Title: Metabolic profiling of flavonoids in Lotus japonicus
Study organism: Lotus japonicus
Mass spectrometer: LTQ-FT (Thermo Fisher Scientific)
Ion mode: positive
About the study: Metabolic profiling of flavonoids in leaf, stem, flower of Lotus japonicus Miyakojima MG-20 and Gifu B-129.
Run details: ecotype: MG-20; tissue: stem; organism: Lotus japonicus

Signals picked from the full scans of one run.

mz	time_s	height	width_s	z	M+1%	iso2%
249.206	1307	3.9e4	4	-	-	-
271.188	1309	1.8e4	13	-	-	-
249.206	1311	3.2e4	4	-	-	-
277.139	1311	1.7e4	6	-	-	-
562.361	1312	1.6e4	3	-	-	-
559.361	1314	1.4e4	12	2	76	-
1140.598	1315	4.7e4	3	-	-	-
478.984	1315	1.5e4	3	-	-	-
266.232	1315	3.2e4	6	1	21	-
561.832	1315	2.3e4	136	-	-	-
260.113	1315	2.2e4	7	-	-	-
378.035	1316	4.5e4	17	-	-	-
562.368	1317	2.4e4	3	-	-	-
277.139	1317	2.0e4	4	-	-	-
282.093	1319	5.3e4	3	-	-	-
277.139	1320	1.5e4	5	-	-	-
266.232	1321	2.9e4	5	-	-	-
550.848	1321	1.6e4	16	-	-	-
380.033	1322	4.6e4	3	-	-	-
379.038	1322	2.4e4	3	-	-	-
376.038	1323	4.7e4	10	-	-	-
249.206	1323	3.5e4	12	-	-	-
266.232	1324	2.9e4	4	1	16	-
271.188	1324	1.8e4	4	-	-	-
260.112	1325	1.9e4	4	-	-	-
277.139	1325	1.6e4	4	-	-	-
1140.605	1325	3.2e4	5	-	-	-
376.038	1329	5.0e4	5	-	-	-
811.918	1329	1.5e4	20	-	-	-
378.035	1330	4.2e4	9	-	-	-
260.113	1330	1.7e4	7	-	-	-
1126.649	1331	2.6e4	3	-	-	-
277.139	1331	1.4e4	8	-	-	-
249.206	1333	3.4e4	9	1	18	-
1118.676	1335	3.3e4	3	-	-	-
260.113	1335	1.8e4	5	-	-	-
376.038	1336	4.1e4	4	-	-	-
370.295	1336	3.6e4	6	-	-	-
378.035	1337	3.4e4	7	-	-	-
611.393	1338	1.4e4	3	-	-	-
1223.787	1338	4.8e4	13	1	41	-
266.232	1338	2.9e4	11	-	-	-
277.139	1338	1.6e4	6	-	-	-
370.295	1339	3.4e4	8	-	-	-
1222.784	1340	6.0e4	15	-	-	-
271.188	1343	1.4e4	5	-	-	-
1139.607	1343	2.8e4	3	-	-	-
249.206	1345	3.4e4	7	-	-	-
1101.654	1346	1.7e4	7	-	-	-
376.038	1346	4.7e4	10	-	-	-
277.139	1346	1.8e4	8	-	-	-
378.035	1348	4.1e4	9	-	-	-
271.188	1348	1.8e4	9	-	-	-
550.848	1349	1.5e4	22	-	-	-
266.232	1350	3.0e4	5	-	-	-
249.206	1351	3.7e4	7	-	-	-
1104.704	1352	1.5e4	31	-	-	-
277.139	1353	1.3e4	5	-	-	-
266.232	1355	3.0e4	7	-	-	-
1119.681	1357	2.7e4	6	-	-	-
570.335	1357	2.3e4	2	-	-	-
260.113	1358	2.0e4	8	-	-	-
609.268	1359	1.7e4	9	-	-	-
376.038	1360	5.3e4	15	1	19	-
816.984	1360	4.1e4	14	1	30	65
249.206	1360	3.0e4	6	-	-	-
380.032	1360	4.1e4	4	-	-	-
379.038	1360	2.4e4	3	-	-	-
1101.654	1361	2.0e4	12	-	-	-
812.990	1361	1.9e4	8	-	-	-
304.640	1361	1.6e4	6	-	-	-
277.139	1361	1.5e4	9	-	-	-
540.611	1361	1.4e4	9	-	-	-
378.035	1361	5.2e4	10	-	-	-
814.987	1361	3.8e4	16	1	37	-
266.232	1362	2.4e4	4	-	-	-
411.074	1362	1.5e4	11	-	-	-
1139.600	1363	2.9e4	3	-	-	-
573.250	1363	1.9e4	9	-	-	-
1127.692	1364	1.4e4	9	-	-	-
277.105	1365	7.1e4	3	-	-	-
562.333	1365	1.8e4	40	2	43	-
260.113	1366	8.8e4	3	-	-	-
480.983	1366	1.7e4	6	-	-	-
607.202	1366	2.5e4	22	-	-	-
562.843	1366	1.7e4	55	-	-	-
681.272	1366	1.4e4	5	-	-	-
576.161	1367	3.7e4	12	-	-	-
664.795	1367	3.2e4	12	-	-	-
336.391	1367	1.4e4	9	-	-	-
542.214	1368	3.4e4	5	-	-	-
419.649	1368	3.1e4	15	-	-	-
272.616	1368	2.0e4	6	-	-	-
325.137	1368	1.7e4	4	-	-	-
425.643	1368	1.6e4	11	-	-	-
277.139	1368	1.4e4	6	-	-	-
300.084	1369	5.5e4	5	-	-	-
423.646	1369	4.3e4	18	-	-	-
665.296	1369	3.5e4	10	-	-	-
411.662	1370	5.6e4	18	2	45	-
